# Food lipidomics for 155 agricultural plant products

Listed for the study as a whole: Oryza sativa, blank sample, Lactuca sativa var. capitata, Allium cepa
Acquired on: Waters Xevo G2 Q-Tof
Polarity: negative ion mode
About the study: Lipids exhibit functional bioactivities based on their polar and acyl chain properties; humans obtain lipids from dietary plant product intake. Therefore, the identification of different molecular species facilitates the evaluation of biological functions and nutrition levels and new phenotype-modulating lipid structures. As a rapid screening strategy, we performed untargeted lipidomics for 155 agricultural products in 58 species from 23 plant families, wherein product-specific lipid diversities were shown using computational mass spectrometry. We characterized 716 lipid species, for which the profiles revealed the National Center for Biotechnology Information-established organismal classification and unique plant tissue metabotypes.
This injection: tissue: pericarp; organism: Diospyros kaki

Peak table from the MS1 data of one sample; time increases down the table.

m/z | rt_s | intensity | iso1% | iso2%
742.550 | 262 | 2.0e2 | - | -
148.055 | 262 | 1.5e2 | - | -
1104.640 | 263 | 3.6e2 | - | -
121.038 | 263 | 1.1e2 | - | -
819.560 | 263 | 4.1e2 | - | -
852.563 | 263 | 1.7e2 | - | -
831.591 | 263 | 1.1e2 | - | -
849.613 | 263 | 5.0e2 | - | -
832.616 | 263 | 4.9e2 | - | -
845.558 | 263 | 3.9e2 | - | -
902.577 | 263 | 1.8e2 | - | -
133.012 | 263 | 1.5e2 | - | -
144.881 | 263 | 3.8e2 | - | -
823.581 | 263 | 2.2e2 | - | -
1008.650 | 263 | 2.2e2 | - | -
322.717 | 264 | 2.9e2 | - | -
1002.639 | 264 | 2.4e2 | - | -
123.058 | 264 | 1.8e2 | - | -
134.034 | 264 | 1.5e2 | - | -
713.513 | 264 | 4.5e2 | - | -
159.978 | 264 | 2.5e2 | - | -
142.878 | 264 | 1.2e2 | - | -
670.456 | 264 | 4.2e2 | - | -
299.201 | 264 | 2.9e2 | - | -
742.521 | 264 | 2.7e2 | - | -
121.041 | 264 | 1.7e2 | - | -
846.584 | 264 | 3.6e2 | - | -
777.537 | 264 | 2.1e2 | - | -
834.629 | 264 | 1.6e2 | - | -
120.060 | 264 | 1.5e2 | - | -
197.807 | 265 | 3.8e2 | - | -
693.458 | 265 | 3.0e2 | - | -
353.345 | 266 | 2.0e2 | - | -
940.540 | 266 | 1.8e2 | - | -
195.810 | 266 | 3.9e2 | - | -
1006.623 | 266 | 2.0e2 | - | -
842.567 | 266 | 5.1e2 | - | -
221.841 | 266 | 5.0e2 | - | -
815.558 | 266 | 3.8e2 | - | -
109.033 | 266 | 2.7e2 | - | -
199.803 | 266 | 2.1e2 | - | -
816.451 | 267 | 3.8e2 | - | -
740.522 | 267 | 3.7e2 | - | -
939.556 | 267 | 1.7e2 | - | -
814.501 | 267 | 3.2e2 | - | -
672.481 | 267 | 1.3e2 | - | -
299.201 | 268 | 4.0e2 | - | -
719.540 | 268 | 2.3e2 | - | -
847.579 | 268 | 1.5e2 | - | -
977.657 | 268 | 1.2e2 | - | -
795.543 | 269 | 2.7e2 | - | -
919.562 | 269 | 2.3e2 | - | -
137.008 | 269 | 1.8e2 | - | -
187.941 | 269 | 1.6e2 | - | -
784.513 | 270 | 3.8e2 | 30 | -
813.564 | 270 | 3.6e2 | - | -
144.921 | 270 | 1.6e2 | - | -
977.642 | 270 | 4.0e2 | - | -
693.421 | 270 | 3.8e2 | - | -
693.464 | 270 | 2.9e2 | - | -
148.050 | 270 | 1.4e2 | - | -
816.558 | 270 | 4.4e2 | - | -
814.555 | 270 | 2.2e2 | - | -
101.934 | 270 | 2.0e2 | - | -
1477.108 | 270 | 1.1e2 | - | -
803.574 | 270 | 3.4e2 | - | -
411.392 | 270 | 3.1e2 | - | -
820.562 | 270 | 2.7e2 | - | -
745.542 | 270 | 2.6e2 | - | -
797.549 | 270 | 2.2e2 | - | -
1502.108 | 271 | 4.3e2 | - | -
1504.131 | 271 | 1.2e2 | - | -
696.471 | 271 | 4.0e2 | - | -
856.550 | 271 | 1.6e2 | - | -
106.041 | 271 | 1.0e2 | - | -
707.569 | 272 | 2.3e2 | - | -
1529.130 | 272 | 2.2e2 | - | -
159.894 | 272 | 1.9e2 | - | -
133.012 | 272 | 1.6e2 | - | -
870.627 | 272 | 1.2e2 | - | -
886.436 | 272 | 1.0e2 | - | -
800.540 | 273 | 3.6e2 | - | -
671.472 | 273 | 3.3e2 | - | -
833.617 | 273 | 2.4e2 | - | -
123.054 | 273 | 1.2e2 | - | -
221.841 | 273 | 1.9e2 | - | -
1528.131 | 273 | 1.3e2 | - | -
115.005 | 273 | 1.1e2 | - | -
814.572 | 273 | 4.7e2 | - | -
794.536 | 273 | 4.2e2 | - | -
873.594 | 273 | 3.7e2 | - | -
795.554 | 273 | 2.4e2 | - | -
841.503 | 273 | 2.4e2 | - | -
322.705 | 273 | 1.2e2 | - | -
134.034 | 274 | 3.9e2 | - | -
815.554 | 274 | 3.6e2 | - | -
107.024 | 274 | 2.0e2 | - | -
699.487 | 274 | 1.1e2 | - | -
816.568 | 274 | 4.5e2 | - | -
849.586 | 274 | 3.3e2 | - | -
697.472 | 274 | 2.3e2 | - | -
916.589 | 274 | 1.5e2 | - | -
693.446 | 274 | 4.0e2 | 30 | -
817.545 | 274 | 3.1e2 | - | -
739.534 | 274 | 2.3e2 | - | -
918.553 | 274 | 1.9e2 | - | -
803.554 | 275 | 2.0e2 | - | -
811.576 | 275 | 1.7e2 | - | -
869.618 | 275 | 1.7e2 | - | -
795.574 | 275 | 1.5e2 | - | -
807.573 | 275 | 1.9e2 | - | -
961.605 | 275 | 1.9e2 | - | -
485.291 | 275 | 1.6e2 | - | -
898.596 | 275 | 3.8e2 | - | -
810.559 | 275 | 3.3e2 | - | -
148.051 | 275 | 2.2e2 | - | -
915.606 | 275 | 2.0e2 | - | -
837.614 | 276 | 4.5e2 | - | -
843.566 | 276 | 4.0e2 | - | -
130.040 | 276 | 1.6e2 | - | -
817.568 | 276 | 1.4e2 | - | -
960.617 | 276 | 4.3e2 | - | -
142.883 | 276 | 2.6e2 | - | -
136.053 | 276 | 2.0e2 | - | -
144.924 | 276 | 1.6e2 | - | -
822.554 | 276 | 4.7e2 | - | -
844.577 | 276 | 2.9e2 | - | -
1016.662 | 276 | 2.9e2 | - | -
146.881 | 276 | 2.8e2 | - | -
754.534 | 277 | 2.3e2 | - | -
856.529 | 277 | 1.3e2 | - | -
115.918 | 277 | 1.1e2 | - | -
812.550 | 277 | 2.1e2 | - | -
159.977 | 277 | 1.9e2 | - | -
864.633 | 277 | 4.6e2 | - | -
320.721 | 277 | 2.1e2 | - | -
961.623 | 277 | 1.7e2 | - | -
219.849 | 277 | 2.7e2 | - | -
822.577 | 278 | 4.2e2 | - | -
882.546 | 278 | 3.8e2 | - | -
322.718 | 278 | 2.6e2 | - | -
691.440 | 278 | 3.1e2 | - | -
801.618 | 278 | 3.4e2 | - | -
899.609 | 278 | 2.4e2 | - | -
807.587 | 278 | 1.2e2 | - | -
121.028 | 278 | 1.0e2 | - | -
848.587 | 278 | 4.0e2 | - | -
801.551 | 278 | 4.0e2 | - | -
142.879 | 278 | 3.6e2 | - | -
697.489 | 278 | 1.9e2 | - | -
795.551 | 278 | 1.8e2 | - | -
693.442 | 279 | 2.0e2 | - | -
322.712 | 279 | 1.3e2 | - | -
691.427 | 279 | 1.7e2 | - | -
101.932 | 279 | 2.6e2 | - | -
758.458 | 279 | 1.4e2 | - | -
219.847 | 280 | 3.2e2 | - | -
806.571 | 280 | 3.1e2 | - | -
299.198 | 280 | 2.5e2 | - | -
134.896 | 280 | 1.1e2 | - | -
195.809 | 280 | 4.5e2 | - | -
696.502 | 280 | 2.0e2 | - | -
731.549 | 280 | 1.7e2 | - | -
221.838 | 280 | 3.0e2 | - | -
573.454 | 280 | 1.8e2 | - | -
769.569 | 280 | 1.2e2 | - | -
123.054 | 280 | 2.3e2 | - | -
692.437 | 280 | 1.4e2 | - | -
791.545 | 281 | 2.9e2 | - | -
572.509 | 281 | 1.7e2 | - | -
916.562 | 281 | 1.3e2 | - | -
671.464 | 281 | 3.8e2 | - | -
107.026 | 281 | 2.5e2 | - | -
801.569 | 281 | 5.0e2 | - | -
883.566 | 281 | 1.5e2 | - | -
545.384 | 281 | 3.2e2 | - | -
670.456 | 281 | 3.1e2 | - | -
620.553 | 281 | 1.5e2 | - | -
878.542 | 281 | 1.3e2 | - | -
915.565 | 281 | 1.2e2 | - | -
730.531 | 282 | 3.1e2 | 44 | -
144.920 | 282 | 3.0e2 | - | -
776.558 | 282 | 2.1e2 | - | -
587.425 | 282 | 5.2e2 | - | -
991.677 | 282 | 4.4e2 | - | -
299.202 | 282 | 2.7e2 | - | -
983.642 | 282 | 1.6e2 | - | -
992.660 | 282 | 3.8e2 | - | -
697.489 | 282 | 3.6e2 | - | -
199.804 | 282 | 2.8e2 | - | -
802.556 | 282 | 3.6e2 | - | -
848.584 | 282 | 2.8e2 | - | -
803.569 | 283 | 3.2e2 | - | -
116.929 | 283 | 1.4e2 | - | -
845.589 | 283 | 3.9e2 | - | -
588.422 | 283 | 3.8e2 | - | -
820.568 | 283 | 3.4e2 | - | -
599.520 | 283 | 2.8e2 | - | -
1008.656 | 283 | 2.2e2 | - | -
873.592 | 283 | 1.3e2 | - | -
